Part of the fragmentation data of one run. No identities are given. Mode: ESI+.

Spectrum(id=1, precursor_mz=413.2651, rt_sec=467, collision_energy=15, peak_mz=[143.088, 159.117, 160.113, 188.970, 191.107, 198.855, 225.061, 234.992, 241.888, 255.918, 265.067, 269.139, 284.243, 286.794, 293.338, 302.688, 310.849, 343.742, 347.399, 355.754, 359.348, 365.215, 367.978, 371.161, 395.693, 397.943, 410.909, 413.262], rel_int=[84, 93, 55, 66, 53, 53, 88, 62, 64, 55, 98, 69, 81, 100, 74, 72, 62, 72, 71, 72, 71, 64, 57, 66, 81, 67, 95, 55])

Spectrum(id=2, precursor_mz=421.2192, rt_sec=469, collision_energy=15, peak_mz=[105.069, 107.068, 107.087, 134.071, 135.119, 156.061, 163.027, 171.117, 174.040, 183.151, 197.117, 227.121, 232.100, 237.005, 245.045, 245.184, 247.146, 282.186, 296.905, 304.161, 309.131, 333.990, 335.226, 364.903, 382.170, 387.732, 421.218], rel_int=[33, 31, 42, 42, 47, 58, 100, 36, 53, 58, 62, 60, 42, 44, 38, 49, 42, 84, 44, 53, 38, 42, 31, 44, 67, 33, 36])

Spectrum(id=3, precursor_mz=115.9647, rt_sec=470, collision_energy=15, peak_mz=[109.932], rel_int=[100])

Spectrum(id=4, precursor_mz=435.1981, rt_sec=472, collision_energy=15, peak_mz=[140.157, 143.130, 151.058, 155.830, 181.013, 196.887, 199.021, 230.085, 242.743, 244.010, 250.166, 259.042, 259.164, 280.188, 344.951, 352.797, 368.309, 376.104, 381.981, 389.980, 399.725, 404.117, 405.740, 408.340, 413.972, 425.850, 430.987, 432.441], rel_int=[31, 30, 31, 42, 50, 29, 74, 57, 82, 32, 32, 29, 100, 43, 40, 32, 38, 34, 32, 36, 30, 38, 33, 38, 29, 45, 37, 34])

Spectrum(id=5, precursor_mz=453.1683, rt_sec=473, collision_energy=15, peak_mz=[106.076, 107.084, 121.062, 132.873, 147.040, 185.076, 198.990, 217.084, 218.917, 222.910, 225.015, 233.187, 237.073, 261.114, 270.105, 272.071, 272.146, 281.156, 289.187, 296.875, 311.249, 350.819, 371.744, 404.361, 413.266, 414.257, 414.299, 417.340], rel_int=[26, 26, 64, 26, 41, 29, 47, 38, 28, 43, 93, 26, 52, 26, 45, 24, 26, 64, 34, 31, 53, 29, 26, 40, 100, 60, 31, 24])

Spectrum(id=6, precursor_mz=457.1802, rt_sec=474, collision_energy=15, peak_mz=[101.978, 130.068, 184.891, 192.997, 206.060, 271.151, 280.068, 281.146, 293.078, 300.884, 305.139, 310.138, 329.098, 376.138, 379.124, 403.145, 422.731, 423.316], rel_int=[45, 42, 100, 30, 29, 54, 22, 28, 48, 34, 54, 27, 40, 22, 45, 28, 27, 33])

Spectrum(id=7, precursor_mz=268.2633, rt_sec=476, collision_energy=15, peak_mz=[114.987, 122.106, 131.072, 132.904, 141.999, 167.105, 180.091, 196.091, 210.918, 211.150, 211.205, 226.146, 230.142, 268.265], rel_int=[5, 5, 5, 6, 6, 5, 7, 8, 5, 6, 5, 4, 7, 100])

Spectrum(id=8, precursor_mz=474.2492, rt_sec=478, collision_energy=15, peak_mz=[130.088, 137.974, 147.115, 154.088, 164.936, 266.872, 286.162, 311.086, 315.091, 336.262, 347.033, 347.171, 348.154, 351.135, 388.100, 395.093, 415.124, 474.250], rel_int=[75, 78, 95, 51, 46, 41, 62, 43, 46, 86, 54, 43, 54, 100, 65, 54, 62, 70])

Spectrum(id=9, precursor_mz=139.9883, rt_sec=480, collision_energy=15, peak_mz=[100.955, 101.458, 119.856, 124.050], rel_int=[75, 100, 68, 79])

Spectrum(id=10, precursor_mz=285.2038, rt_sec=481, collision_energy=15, peak_mz=[106.088, 109.932, 115.139, 115.964, 131.080, 146.068, 148.120, 158.056, 159.055, 175.118, 187.146, 200.118, 204.854, 217.201, 230.253, 256.127, 265.058, 276.303, 285.203], rel_int=[100, 30, 38, 36, 58, 32, 62, 42, 40, 28, 82, 54, 68, 58, 32, 38, 30, 68, 72])

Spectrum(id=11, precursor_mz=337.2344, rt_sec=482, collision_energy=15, peak_mz=[136.967, 142.938, 156.888, 164.933, 168.054, 209.104, 210.093, 216.892, 231.117, 231.963, 320.226, 337.236], rel_int=[8, 6, 15, 13, 6, 6, 6, 6, 8, 7, 8, 100])

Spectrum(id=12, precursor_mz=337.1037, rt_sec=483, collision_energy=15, peak_mz=[104.093, 111.868, 129.090, 137.913, 175.022, 184.113, 194.916, 213.100, 215.876, 217.121, 229.788, 233.817, 256.212, 278.765, 286.227, 303.137, 303.255, 305.912, 307.963, 308.322, 320.351, 320.695, 320.804, 321.160, 326.868, 331.682, 334.338, 337.105], rel_int=[11, 11, 24, 10, 14, 15, 13, 12, 12, 13, 11, 13, 11, 26, 12, 11, 20, 23, 16, 15, 12, 17, 14, 11, 24, 13, 16, 100])

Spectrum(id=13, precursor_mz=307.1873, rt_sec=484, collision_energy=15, peak_mz=[111.845, 121.027, 121.905, 134.988, 140.012, 153.052, 153.959, 159.115, 196.080, 209.871, 210.875, 210.881, 223.018, 245.896, 262.080, 265.826, 268.911, 269.300, 269.914, 307.190], rel_int=[42, 45, 54, 33, 35, 55, 42, 35, 69, 40, 58, 27, 33, 64, 60, 47, 44, 71, 36, 100])

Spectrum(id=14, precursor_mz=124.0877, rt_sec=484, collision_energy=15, peak_mz=[110.246], rel_int=[100])

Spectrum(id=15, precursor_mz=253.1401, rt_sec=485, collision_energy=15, peak_mz=[115.965, 142.076, 156.081, 161.096, 166.078, 179.054, 181.068, 191.128, 213.086, 213.112, 215.887, 225.971], rel_int=[36, 33, 40, 50, 31, 42, 31, 44, 60, 42, 49, 100])

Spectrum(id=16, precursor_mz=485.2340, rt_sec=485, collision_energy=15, peak_mz=[101.071, 115.153, 174.137, 186.908, 209.103, 297.090, 310.220, 313.200, 320.991, 342.363, 345.210, 346.402, 347.734, 365.148, 370.202, 371.166, 376.842, 442.985, 456.149, 461.108, 467.277, 471.317, 477.792, 485.235], rel_int=[49, 33, 36, 31, 33, 47, 49, 73, 36, 33, 51, 93, 60, 100, 38, 60, 51, 53, 73, 71, 40, 42, 44, 62])

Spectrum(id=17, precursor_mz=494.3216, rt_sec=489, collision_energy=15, peak_mz=[125.004, 154.064, 155.157, 184.070, 193.059, 199.924, 214.175, 242.851, 243.036, 244.175, 247.895, 253.195, 299.074, 317.244, 319.196, 319.227, 329.791, 354.083, 380.395, 396.085, 399.172, 401.105, 411.197, 413.212, 413.311, 438.981, 445.706, 464.507], rel_int=[55, 73, 49, 49, 86, 65, 29, 49, 57, 43, 29, 47, 41, 51, 43, 41, 37, 100, 31, 37, 35, 53, 55, 45, 80, 43, 47, 33])

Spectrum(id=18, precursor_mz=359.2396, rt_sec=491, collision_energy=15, peak_mz=[107.019, 110.886, 121.161, 124.036, 150.819, 176.990, 180.197, 188.924, 214.957, 217.798, 219.211, 270.112, 275.704, 284.803, 301.855, 302.291, 302.769, 308.134, 310.750, 311.258, 321.070, 323.147, 330.288, 334.665, 342.005, 351.956, 357.083, 359.239], rel_int=[2, 1, 2, 2, 2, 1, 1, 2, 1, 1, 1, 1, 2, 1, 1, 2, 3, 1, 2, 1, 3, 1, 1, 4, 1, 1, 1, 100])

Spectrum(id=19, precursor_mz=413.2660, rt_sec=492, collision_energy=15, peak_mz=[171.112, 188.074, 189.016, 226.887, 229.051, 285.144, 295.266, 296.961, 300.930, 311.692, 315.859, 326.256, 331.121, 332.052, 355.816, 372.162], rel_int=[51, 83, 47, 32, 45, 47, 36, 100, 53, 64, 62, 32, 38, 66, 66, 32])

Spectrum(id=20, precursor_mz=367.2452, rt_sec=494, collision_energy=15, peak_mz=[110.975, 138.037, 155.911, 181.064, 225.054, 237.133, 289.135, 302.889, 312.260, 321.235, 322.798, 327.191], rel_int=[38, 21, 22, 21, 37, 40, 53, 38, 40, 21, 56, 100])

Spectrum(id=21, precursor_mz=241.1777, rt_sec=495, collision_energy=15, peak_mz=[100.924, 100.992, 109.130, 110.975, 115.106, 115.978, 116.072, 133.033, 148.155, 156.907, 180.104, 184.066, 184.918, 185.938, 187.035, 194.978, 196.219, 206.183, 207.997, 213.990, 223.245, 224.242, 225.834, 226.072, 226.082, 226.118, 233.139, 241.179], rel_int=[57, 53, 41, 100, 39, 69, 55, 45, 41, 53, 43, 41, 53, 47, 45, 45, 61, 69, 57, 53, 57, 53, 80, 43, 63, 41, 40, 51])

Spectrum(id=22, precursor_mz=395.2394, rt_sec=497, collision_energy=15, peak_mz=[103.983, 116.133, 133.102, 155.084, 166.060, 264.062, 295.195, 311.169], rel_int=[58, 100, 100, 70, 82, 64, 48, 70])

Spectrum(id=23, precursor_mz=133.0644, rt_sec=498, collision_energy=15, peak_mz=[116.058, 117.043], rel_int=[100, 95])

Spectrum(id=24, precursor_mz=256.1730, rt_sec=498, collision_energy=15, peak_mz=[115.057, 115.968, 116.081, 130.066, 140.086, 144.089, 148.088, 215.893, 217.880], rel_int=[98, 30, 28, 48, 23, 100, 25, 25, 31])

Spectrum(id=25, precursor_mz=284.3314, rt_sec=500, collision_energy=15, peak_mz=[136.076, 143.086, 148.089, 160.968, 169.870, 194.068, 196.087, 211.116, 214.139, 220.237, 226.795, 231.179, 239.126, 247.268, 275.238, 284.332], rel_int=[5, 4, 1, 8, 3, 1, 1, 2, 4, 2, 2, 1, 5, 2, 2, 100])

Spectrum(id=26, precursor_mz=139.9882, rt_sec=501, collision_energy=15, peak_mz=[135.824], rel_int=[100])

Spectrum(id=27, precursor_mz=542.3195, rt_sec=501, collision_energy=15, peak_mz=[184.071, 200.866, 200.952, 310.155, 310.302, 346.797, 347.185, 375.200, 395.760, 400.753, 409.131, 438.729, 443.926, 483.855, 490.696, 496.976, 497.706, 497.936, 506.719, 520.300, 523.609, 523.747, 542.317], rel_int=[38, 48, 34, 56, 48, 56, 30, 38, 40, 38, 100, 42, 56, 40, 54, 30, 40, 60, 36, 38, 84, 40, 62])

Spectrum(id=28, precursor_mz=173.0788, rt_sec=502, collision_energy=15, peak_mz=[130.069, 134.069, 141.073, 141.978, 158.085, 161.096], rel_int=[91, 94, 100, 68, 82, 95])

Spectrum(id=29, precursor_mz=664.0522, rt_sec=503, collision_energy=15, peak_mz=[138.935, 262.870, 284.815, 295.371, 298.169, 305.252, 316.967, 331.706, 358.832, 359.898, 383.835, 404.770, 417.019, 420.654, 467.303, 480.720, 488.332, 509.057, 512.222, 514.790, 518.540, 527.614, 558.783, 610.911, 623.632, 629.604, 659.256, 664.050], rel_int=[10, 9, 8, 16, 9, 13, 9, 11, 12, 10, 9, 9, 9, 9, 9, 10, 10, 9, 16, 12, 8, 9, 9, 12, 9, 12, 9, 100])

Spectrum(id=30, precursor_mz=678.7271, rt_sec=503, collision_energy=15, peak_mz=[179.136, 264.238, 303.141, 352.826, 365.842, 375.245, 409.144, 417.122, 461.886, 491.679, 493.329, 499.012, 501.109, 514.348, 547.742, 586.652, 590.412, 590.455, 606.414, 616.704, 617.099, 633.621, 640.017, 645.477, 650.668, 655.370, 661.291, 678.727], rel_int=[38, 29, 27, 36, 29, 28, 34, 31, 46, 36, 39, 38, 34, 30, 47, 51, 28, 35, 33, 34, 27, 27, 33, 31, 100, 44, 34, 38])

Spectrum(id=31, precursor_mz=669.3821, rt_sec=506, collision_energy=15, peak_mz=[153.063, 352.777, 381.828, 390.726, 396.743, 399.915, 414.702, 414.746, 420.719, 437.181, 511.013, 540.016, 542.326, 548.159, 558.686, 576.165, 590.407, 591.392, 597.341, 627.293, 637.357, 669.379], rel_int=[47, 35, 35, 35, 35, 44, 51, 42, 63, 44, 37, 33, 47, 60, 35, 49, 49, 40, 58, 49, 44, 100])

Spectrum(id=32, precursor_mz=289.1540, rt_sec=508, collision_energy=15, peak_mz=[106.064, 153.070, 154.904, 170.083, 196.113, 216.267, 230.151, 246.081, 247.028, 249.046, 250.050, 250.974, 289.150], rel_int=[88, 56, 44, 68, 44, 68, 85, 82, 100, 59, 85, 76, 85])

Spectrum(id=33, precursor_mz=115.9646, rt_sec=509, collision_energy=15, peak_mz=[108.159], rel_int=[100])

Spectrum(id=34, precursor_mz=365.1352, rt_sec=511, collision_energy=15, peak_mz=[106.051, 112.994, 136.913, 151.899, 170.854, 179.802, 182.982, 191.246, 240.073, 253.149, 265.013, 267.289, 285.132, 292.318, 294.027, 297.158, 313.356, 322.231, 342.714, 344.696, 347.153, 354.276, 355.730, 356.182, 356.306, 356.790, 362.901, 365.136], rel_int=[28, 35, 33, 33, 30, 58, 92, 28, 25, 29, 30, 42, 28, 30, 46, 29, 29, 100, 30, 27, 40, 30, 33, 25, 60, 29, 26, 30])

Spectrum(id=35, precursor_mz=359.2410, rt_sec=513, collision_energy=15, peak_mz=[136.050, 203.996, 224.029, 268.301, 280.790, 319.190, 327.055, 359.241], rel_int=[5, 6, 6, 5, 5, 5, 5, 100])

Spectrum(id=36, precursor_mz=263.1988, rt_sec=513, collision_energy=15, peak_mz=[127.057, 157.166, 176.968, 197.240, 207.084], rel_int=[69, 69, 100, 63, 69])

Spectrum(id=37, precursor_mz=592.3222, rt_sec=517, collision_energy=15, peak_mz=[105.068, 148.976, 156.042, 168.988, 222.909, 227.120, 277.218, 298.856, 322.787, 357.877, 360.831, 386.179, 394.838, 407.207, 423.854, 428.433, 448.911, 455.348, 479.253, 493.188, 513.653, 556.600, 558.541, 564.372, 579.327, 588.582, 590.781, 592.317], rel_int=[14, 16, 13, 9, 11, 14, 12, 13, 9, 9, 10, 16, 13, 12, 11, 17, 11, 11, 9, 11, 13, 15, 11, 9, 9, 19, 13, 100])

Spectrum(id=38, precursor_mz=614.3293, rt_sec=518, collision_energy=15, peak_mz=[178.113, 221.923, 222.097, 247.207, 286.984, 304.858, 343.133, 349.795, 352.908, 371.255, 402.232, 419.138, 436.676, 450.840, 471.717, 487.328, 492.281, 517.376, 570.100, 571.820, 586.140, 604.355, 611.651], rel_int=[35, 20, 23, 30, 26, 19, 19, 27, 20, 37, 25, 30, 17, 27, 28, 22, 22, 25, 17, 26, 23, 100, 30])

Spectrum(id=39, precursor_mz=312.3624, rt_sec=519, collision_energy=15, peak_mz=[112.087, 127.865, 138.838, 141.992, 143.846, 155.150, 159.103, 171.081, 222.153, 222.981, 225.108, 227.996, 236.976, 237.120, 239.789, 246.912, 248.109, 269.943, 273.234, 278.014, 283.165, 289.107, 292.012, 292.776, 296.100, 296.331, 297.354, 312.362], rel_int=[3, 3, 3, 3, 3, 3, 3, 3, 3, 3, 4, 5, 4, 3, 4, 4, 3, 4, 3, 4, 5, 5, 3, 6, 3, 3, 3, 100])

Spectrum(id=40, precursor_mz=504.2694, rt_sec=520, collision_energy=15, peak_mz=[123.151, 164.014, 164.832, 169.085, 176.064, 224.030, 244.852, 271.243, 311.133, 311.170, 312.151, 315.991, 320.197, 322.286, 332.011, 332.810, 351.194, 354.787, 384.896, 394.725, 403.413, 406.659, 437.986, 465.338, 467.691, 469.546, 487.531, 496.460], rel_int=[31, 28, 39, 34, 45, 31, 33, 54, 30, 46, 33, 43, 43, 39, 30, 31, 55, 37, 48, 39, 45, 39, 78, 33, 100, 39, 46, 48])

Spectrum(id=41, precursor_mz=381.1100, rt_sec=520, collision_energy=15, peak_mz=[106.010, 107.086, 149.028, 149.079, 186.915, 200.860, 208.052, 229.080, 234.139, 252.875, 253.943, 254.835, 265.156, 267.169, 276.068, 282.096, 289.853, 304.859, 373.905], rel_int=[52, 61, 72, 76, 39, 41, 100, 74, 61, 33, 33, 33, 33, 37, 67, 46, 52, 57, 33])

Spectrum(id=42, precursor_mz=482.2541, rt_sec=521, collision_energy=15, peak_mz=[133.089, 140.067, 145.064, 149.106, 156.042, 177.101, 234.051, 245.270, 254.826, 259.123, 266.256, 309.302, 339.245, 339.286, 339.663, 340.287, 340.296, 340.303, 357.189, 390.213, 416.317, 416.346, 430.751, 437.300, 441.285, 442.328, 446.322, 448.786], rel_int=[34, 28, 23, 30, 18, 32, 30, 17, 20, 33, 19, 18, 27, 48, 18, 77, 100, 44, 26, 24, 22, 27, 40, 21, 22, 23, 20, 23])

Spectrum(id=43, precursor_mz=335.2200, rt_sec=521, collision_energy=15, peak_mz=[123.878, 139.075, 144.042, 197.107, 254.846, 279.062, 295.163, 303.160], rel_int=[67, 50, 57, 30, 50, 41, 100, 67])

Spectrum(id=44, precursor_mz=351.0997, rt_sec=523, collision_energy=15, peak_mz=[107.848, 116.938, 127.171, 130.087, 135.923, 143.880, 153.923, 161.097, 209.905, 211.928, 212.109, 223.887, 237.901, 244.285, 257.252, 266.091, 266.261, 275.202, 278.789, 278.999, 283.873, 288.697, 302.274, 318.962, 319.224, 327.670, 337.734, 340.867], rel_int=[65, 52, 57, 100, 55, 56, 59, 74, 54, 83, 59, 52, 74, 67, 70, 50, 65, 65, 54, 57, 78, 78, 74, 54, 50, 59, 72, 67])

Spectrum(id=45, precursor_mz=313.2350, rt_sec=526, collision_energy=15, peak_mz=[131.929, 149.027, 174.132, 175.965, 187.124, 200.136, 211.152, 212.143, 228.177, 281.148], rel_int=[28, 20, 100, 37, 28, 24, 52, 27, 35, 51])

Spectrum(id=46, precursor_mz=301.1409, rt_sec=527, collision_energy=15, peak_mz=[110.957, 120.087, 139.116, 145.096, 153.191, 156.899, 159.975, 165.998, 181.900, 192.148, 192.790, 193.102, 207.169, 209.872, 220.780, 221.215, 222.088, 231.114, 234.241, 238.152, 243.009, 257.718, 264.182, 275.106, 286.835, 288.338, 295.048, 301.137], rel_int=[59, 46, 42, 75, 49, 93, 97, 40, 45, 39, 61, 49, 40, 42, 42, 43, 76, 40, 61, 40, 42, 42, 54, 75, 48, 49, 61, 100])

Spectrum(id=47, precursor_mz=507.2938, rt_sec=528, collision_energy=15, peak_mz=[119.015, 229.062, 237.033, 243.129, 265.791, 275.335, 280.032, 280.781, 299.925, 306.669, 314.301, 321.187, 326.815, 345.418, 352.797, 380.807, 386.243, 401.198, 407.378, 410.502, 412.269, 437.824, 468.684, 478.292, 484.043, 491.302, 498.535, 507.290], rel_int=[33, 30, 31, 66, 33, 47, 34, 100, 36, 74, 41, 50, 31, 66, 59, 31, 39, 46, 57, 46, 34, 30, 29, 44, 47, 74, 54, 100])

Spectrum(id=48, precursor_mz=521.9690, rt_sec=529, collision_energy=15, peak_mz=[102.018, 104.107, 105.112, 125.000, 161.993, 164.918, 166.063, 184.074, 185.077, 185.888, 258.795, 278.811, 288.179, 297.115, 306.848, 337.274, 338.279, 339.286, 348.319, 352.095, 381.692, 397.852, 406.300, 413.132, 504.337, 504.347, 505.343, 521.964], rel_int=[2, 21, 3, 17, 3, 3, 3, 100, 13, 3, 2, 2, 3, 2, 2, 3, 2, 3, 3, 2, 3, 2, 2, 2, 6, 14, 4, 10])

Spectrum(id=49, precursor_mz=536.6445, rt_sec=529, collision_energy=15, peak_mz=[129.067, 149.047, 155.001, 168.893, 201.866, 243.185, 291.888, 307.164, 316.875, 328.842, 333.819, 363.027, 375.736, 383.866, 416.285, 448.976, 455.932, 458.493, 462.309, 463.380, 465.250, 469.356, 472.178, 478.354, 488.163, 532.036, 536.637, 536.647], rel_int=[34, 26, 13, 15, 13, 35, 21, 19, 16, 19, 17, 13, 27, 35, 15, 21, 28, 17, 17, 31, 20, 27, 18, 20, 13, 13, 100, 95])

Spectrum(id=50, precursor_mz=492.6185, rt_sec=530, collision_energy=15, peak_mz=[162.942, 163.113, 201.102, 206.060, 220.863, 259.787, 291.360, 292.093, 320.028, 327.974, 333.200, 342.765, 363.176, 375.128, 386.212, 395.827, 419.017, 422.361, 428.009, 447.223, 471.574], rel_int=[54, 78, 86, 73, 100, 38, 49, 41, 54, 41, 57, 38, 51, 41, 51, 46, 51, 84, 89, 51, 41])

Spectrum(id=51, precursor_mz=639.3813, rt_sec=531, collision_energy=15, peak_mz=[166.948, 272.928, 287.146, 375.958, 384.471, 391.702, 413.852, 414.016, 440.856, 443.744, 464.264, 500.769, 511.504, 523.774, 542.475, 551.416, 552.103, 553.294, 553.317, 562.801, 569.268, 576.308, 583.553, 596.077, 615.995, 628.528, 635.664, 639.379], rel_int=[4, 3, 2, 3, 3, 2, 2, 3, 2, 2, 2, 2, 2, 3, 2, 3, 2, 2, 2, 2, 2, 2, 2, 2, 5, 2, 2, 100])

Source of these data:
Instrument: Waters SYNAPT G2-S
